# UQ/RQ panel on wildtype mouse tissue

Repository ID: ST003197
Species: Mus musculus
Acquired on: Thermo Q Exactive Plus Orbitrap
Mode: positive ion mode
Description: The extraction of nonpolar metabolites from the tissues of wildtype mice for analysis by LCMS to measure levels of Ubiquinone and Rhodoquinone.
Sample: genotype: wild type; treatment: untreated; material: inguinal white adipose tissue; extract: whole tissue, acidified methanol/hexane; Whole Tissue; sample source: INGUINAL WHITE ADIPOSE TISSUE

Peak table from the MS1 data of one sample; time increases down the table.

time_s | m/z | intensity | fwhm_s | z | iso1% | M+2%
521 | 714.7 | 9.1e3 | 1 | - | - | -
521 | 629.5 | 2.4e4 | 1 | - | - | -
521 | 815.6 | 1.9e4 | 7 | - | - | -
521 | 730.6 | 1.7e4 | 3 | - | - | -
521 | 676.5 | 1.0e4 | 1 | - | - | -
521 | 773.6 | 3.0e4 | 1 | - | - | -
521 | 657.5 | 2.3e4 | 1 | - | - | -
521 | 878.7 | 1.8e4 | 1 | - | - | -
521 | 743.5 | 1.8e4 | 4 | - | - | -
521 | 817.6 | 1.6e4 | 4 | - | - | -
521 | 626.6 | 1.1e4 | 1 | - | - | -
521 | 772.6 | 1.1e4 | 5 | - | - | -
521 | 700.5 | 1.0e4 | 4 | - | - | -
521 | 634.5 | 3.9e4 | 52 | - | - | -
521 | 628.5 | 2.5e4 | 1 | - | - | -
521 | 638.6 | 2.1e4 | 1 | 1 | 48 | -
521 | 702.5 | 1.7e4 | 6 | - | - | -
521 | 689.5 | 1.0e4 | 1 | - | - | -
522 | 857.7 | 3.2e4 | 1 | - | - | -
522 | 943.7 | 2.9e4 | 1 | - | - | -
522 | 656.5 | 1.3e4 | 3 | - | - | -
522 | 877.7 | 2.3e4 | 2 | - | - | -
522 | 731.5 | 2.2e4 | 24 | - | - | -
522 | 833.6 | 1.7e4 | 14 | - | - | -
522 | 661.5 | 1.5e4 | 8 | - | - | -
522 | 646.7 | 1.4e4 | 3 | - | - | -
522 | 706.5 | 1.0e4 | 7 | - | - | -
522 | 850.7 | 9.3e3 | 3 | - | - | -
522 | 771.6 | 2.4e4 | 3 | - | - | -
522 | 601.5 | 1.9e4 | 1 | - | - | -
522 | 852.7 | 1.4e4 | 3 | - | - | -
522 | 873.7 | 1.2e4 | 3 | - | - | -
522 | 610.6 | 2.6e4 | 1 | - | - | -
522 | 843.7 | 2.0e4 | 4 | - | - | -
523 | 879.7 | 2.6e4 | 3 | - | - | -
523 | 668.6 | 3.4e4 | 3 | - | - | -
523 | 874.8 | 1.7e4 | 6 | - | - | -
523 | 628.5 | 2.2e4 | 2 | - | - | -
523 | 844.7 | 1.4e4 | 3 | - | - | -
523 | 620.4 | 4.7e4 | 1 | - | - | -
523 | 641.4 | 1.7e4 | 2 | - | - | -
523 | 765.5 | 1.3e4 | 2 | - | - | -
523 | 698.8 | 9.4e3 | 3 | - | - | -
523 | 857.7 | 4.0e4 | 2 | - | - | -
523 | 629.5 | 3.0e4 | 1 | - | - | -
523 | 773.6 | 2.9e4 | 3 | - | - | -
523 | 631.5 | 2.9e4 | 10 | - | - | -
523 | 829.6 | 2.3e4 | 3 | - | - | -
523 | 638.6 | 2.2e4 | 1 | - | - | -
523 | 877.7 | 2.2e4 | 3 | 1 | 70 | -
523 | 812.6 | 2.0e4 | 10 | - | - | -
523 | 659.5 | 1.9e4 | 4 | - | - | -
523 | 743.5 | 1.7e4 | 2 | - | - | -
523 | 826.6 | 1.7e4 | 8 | - | - | -
523 | 702.5 | 1.6e4 | 28 | - | - | -
523 | 627.5 | 1.5e4 | 1 | - | - | -
523 | 854.7 | 1.2e4 | 4 | - | - | -
523 | 646.8 | 1.0e4 | 2 | - | - | -
523 | 979.7 | 9.9e3 | 2 | - | - | -
523 | 768.6 | 9.9e3 | 3 | - | - | -
523 | 989.7 | 9.1e3 | 1 | - | - | -
523 | 662.7 | 9.0e3 | 2 | - | - | -
523 | 834.6 | 8.8e3 | 6 | - | - | -
523 | 686.4 | 2.8e4 | 15 | - | - | -
523 | 617.5 | 1.3e4 | 5 | - | - | -
523 | 972.7 | 9.9e3 | 4 | - | - | -
524 | 628.5 | 2.3e4 | 2 | - | - | -
524 | 754.5 | 8.7e3 | 2 | - | - | -
524 | 600.5 | 2.1e4 | 10 | - | - | -
524 | 638.6 | 2.3e4 | 1 | - | - | -
524 | 697.6 | 1.4e4 | 6 | - | - | -
524 | 873.7 | 1.2e4 | 2 | - | - | -
524 | 699.5 | 1.1e4 | 1 | - | - | -
524 | 714.7 | 1.1e4 | 4 | - | - | -
524 | 604.6 | 1.5e4 | 1 | - | - | -
524 | 771.6 | 1.3e4 | 1 | - | - | -
524 | 600.6 | 1.8e4 | 1 | - | - | -
525 | 769.6 | 2.0e4 | 3 | - | - | -
525 | 659.5 | 1.7e4 | 2 | - | - | -
525 | 773.6 | 2.7e4 | 1 | - | - | -
525 | 653.5 | 1.9e4 | 24 | - | - | -
525 | 771.6 | 1.8e4 | 1 | - | - | -
525 | 977.7 | 1.0e4 | 2 | - | - | -
525 | 699.5 | 9.9e3 | 1 | - | - | -
525 | 611.6 | 9.6e3 | 1 | - | - | -
525 | 739.5 | 9.1e3 | 5 | - | - | -
525 | 643.5 | 9.0e3 | 1 | - | - | -
525 | 975.8 | 9.5e3 | 1 | - | - | -
525 | 656.5 | 1.3e4 | 1 | - | - | -
525 | 662.7 | 1.1e4 | 2 | - | - | -
525 | 789.9 | 9.0e3 | 28 | - | - | -
526 | 766.5 | 2.2e4 | 5 | - | - | -
526 | 878.7 | 1.5e4 | 3 | - | - | -
526 | 684.4 | 9.6e3 | 6 | - | - | -
526 | 628.5 | 2.3e4 | 4 | - | - | -
526 | 696.7 | 2.3e4 | 1 | - | - | -
526 | 639.6 | 9.9e3 | 2 | - | - | -
526 | 668.6 | 3.0e4 | 1 | - | - | -
526 | 877.7 | 2.2e4 | 3 | - | - | -
526 | 699.5 | 1.2e4 | 2 | - | - | -
